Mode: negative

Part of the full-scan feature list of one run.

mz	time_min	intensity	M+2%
1191.832	16.73	2.2e1	-
1228.835	16.73	1.5e1	-
885.683	16.74	3.7e1	-
1227.865	16.74	2.6e1	-
793.627	16.74	2.0e1	-
1063.798	16.75	6.2e1	-
909.730	16.75	5.2e1	-
1101.835	16.75	2.9e1	-
907.735	16.75	1.4e1	-
670.523	16.76	4.3e1	-
1179.862	16.76	3.1e1	-
872.668	16.76	2.6e1	-
1338.025	16.76	1.6e1	-
667.535	16.76	1.3e1	-
998.815	16.77	6.7e1	-
929.702	16.77	5.0e1	-
1145.879	16.77	3.8e1	-
1178.869	16.77	2.1e1	-
958.703	16.77	1.3e1	-
125.905	16.77	1.2e1	-
1136.845	16.78	6.1e1	-
655.502	16.78	5.5e1	-
977.707	16.78	3.5e1	-
1206.806	16.78	2.1e1	-
1184.848	16.78	1.2e1	-
931.693	16.79	3.5e1	-
967.774	16.79	3.2e1	-
1128.856	16.79	2.9e1	-
125.934	16.79	2.3e1	-
1192.830	16.79	1.9e1	-
1163.858	16.79	3.8e1	-
1210.896	16.79	1.9e1	-
1170.804	16.79	1.8e1	-
979.778	16.80	6.0e1	-
134.900	16.80	3.6e1	-
1153.836	16.80	3.4e1	-
1167.811	16.80	2.6e1	-
1027.814	16.80	2.3e1	-
833.666	16.80	2.3e1	-
395.263	16.81	3.7e1	-
764.592	16.81	2.9e1	-
1037.804	16.81	2.5e1	-
201.865	16.81	2.5e1	-
871.670	16.82	4.1e1	-
936.685	16.82	2.0e1	-
711.515	16.83	6.5e1	-
874.672	16.83	5.3e1	-
925.229	16.83	3.0e1	-
920.715	16.83	2.2e1	-
763.585	16.84	5.9e1	-
900.668	16.84	4.2e1	-
899.684	16.84	4.2e1	-
485.295	16.84	4.1e1	-
563.440	16.84	4.1e1	-
918.700	16.84	3.6e1	-
1115.825	16.84	3.4e1	-
1139.833	16.84	3.2e1	-
1227.884	16.84	3.1e1	-
1169.826	16.84	3.0e1	-
575.434	16.84	2.9e1	-
1337.988	16.84	2.8e1	-
102.937	16.84	2.4e1	-
1099.804	16.84	2.2e1	-
1077.811	16.84	7.0e1	-
929.718	16.84	6.8e1	-
846.626	16.84	4.9e1	-
1155.832	16.84	3.4e1	-
1095.835	16.84	2.2e1	-
919.682	16.85	6.2e1	-
951.787	16.85	5.4e1	-
1078.790	16.85	5.3e1	-
383.195	16.85	4.8e1	-
1007.743	16.85	4.3e1	-
787.590	16.85	2.9e1	-
1165.832	16.85	2.8e1	-
564.463	16.85	1.7e1	-
1011.783	16.86	7.1e1	-
1064.799	16.86	6.3e1	-
713.499	16.86	6.2e1	-
1109.857	16.86	5.7e1	-
1013.808	16.86	5.6e1	-
882.725	16.86	5.4e1	-
383.190	16.86	5.2e1	-
1129.827	16.86	3.9e1	-
1144.838	16.86	3.6e1	-
495.324	16.86	3.6e1	-
293.182	16.86	3.4e1	-
995.795	16.86	3.2e1	-
1254.895	16.86	2.8e1	-
791.564	16.86	2.6e1	-
1172.804	16.86	1.9e1	-
1229.814	16.86	1.5e1	-
874.681	16.87	6.0e1	-
806.629	16.87	5.7e1	-
1104.856	16.87	5.5e1	-
613.454	16.87	5.1e1	-
917.691	16.87	4.9e1	-
817.604	16.87	4.6e1	-
1132.844	16.87	4.3e1	-
913.669	16.87	4.2e1	-
1164.844	16.87	3.4e1	-
1240.901	16.87	3.2e1	-
1211.890	16.87	3.0e1	-
656.528	16.87	2.8e1	-
1449.989	16.87	2.7e1	-
118.929	16.87	1.2e1	-
923.706	16.88	5.6e1	-
641.448	16.88	5.3e1	-
1047.781	16.88	4.7e1	-
1226.880	16.88	4.6e1	-
905.693	16.88	4.6e1	-
993.746	16.88	3.5e1	-
1116.854	16.88	2.7e1	-
937.690	16.88	2.5e1	-
1269.911	16.88	1.9e1	-
910.743	16.89	4.6e1	-
1157.818	16.89	3.4e1	-
977.726	16.89	3.4e1	-
485.283	16.89	2.9e1	-
1130.822	16.89	2.9e1	-
1089.843	16.90	7.3e1	-
1117.830	16.90	5.4e1	-
1159.834	16.90	3.9e1	-
1132.869	16.90	3.6e1	-
1065.784	16.90	4.9e1	-
134.896	16.90	3.7e1	-
423.324	16.90	3.3e1	-
1339.011	16.90	2.4e1	-
1035.765	16.91	6.6e1	-
711.524	16.91	4.9e1	-
713.511	16.91	4.2e1	-
1175.866	16.91	4.1e1	-
144.928	16.91	3.7e1	-
1019.761	16.91	3.3e1	-
802.614	16.91	3.2e1	-
1450.955	16.91	2.7e1	-
714.489	16.91	2.6e1	-
1087.800	16.91	2.5e1	-
1027.813	16.91	2.1e1	-
973.776	16.91	1.6e1	-
1162.866	16.92	4.6e1	-
1171.838	16.92	2.8e1	-
980.777	16.93	5.0e1	-
1167.844	16.93	2.6e1	-
1242.914	16.93	2.0e1	-
125.931	16.93	1.3e1	-
529.439	16.93	1.2e1	-
1021.743	16.94	4.6e1	-
1127.838	16.95	5.2e1	-
1199.875	16.95	2.3e1	-
917.684	16.95	7.0e1	-
1103.826	16.95	6.0e1	-
1150.872	16.95	5.6e1	-
801.615	16.95	4.6e1	-
759.607	16.95	3.4e1	-
883.728	16.95	2.6e1	-
1282.983	16.95	2.0e1	-
599.384	16.97	6.0e1	-
1225.899	16.97	4.8e1	-
886.675	16.97	4.0e1	-
1115.843	16.97	3.9e1	-
944.733	16.97	2.6e1	-
495.320	16.97	1.9e1	-
1008.748	16.97	1.9e1	-
806.634	16.98	6.4e1	-
1050.785	16.98	4.9e1	-
1162.854	16.98	4.8e1	-
919.697	16.98	4.6e1	-
1440.026	16.98	3.1e1	-
578.465	16.98	3.0e1	-
199.857	16.98	2.9e1	-
992.776	16.98	2.7e1	-
804.581	16.98	1.6e1	-
1183.848	16.99	3.3e1	-
932.693	16.99	2.7e1	-
1167.855	16.99	2.3e1	-
781.474	17.00	5.7e1	-
1441.050	17.00	3.6e1	-
1450.003	17.00	3.3e1	-
1253.922	17.00	3.3e1	-
1180.857	17.00	3.1e1	-
721.466	17.01	5.5e1	-
943.718	17.01	4.3e1	-
1130.811	17.01	3.2e1	-
763.590	17.01	5.2e1	-
943.697	17.01	4.3e1	-
1141.848	17.02	6.9e1	-
1138.868	17.02	6.1e1	-
881.714	17.02	5.1e1	-
885.694	17.02	5.1e1	-
1195.878	17.02	5.0e1	-
1094.832	17.02	5.0e1	-
985.802	17.02	4.5e1	-
807.624	17.02	4.4e1	-
1154.856	17.02	3.4e1	-
1178.886	17.02	3.4e1	-
1044.776	17.02	1.8e1	-
995.781	17.03	6.0e1	-
711.501	17.03	5.3e1	-
485.293	17.03	5.1e1	-
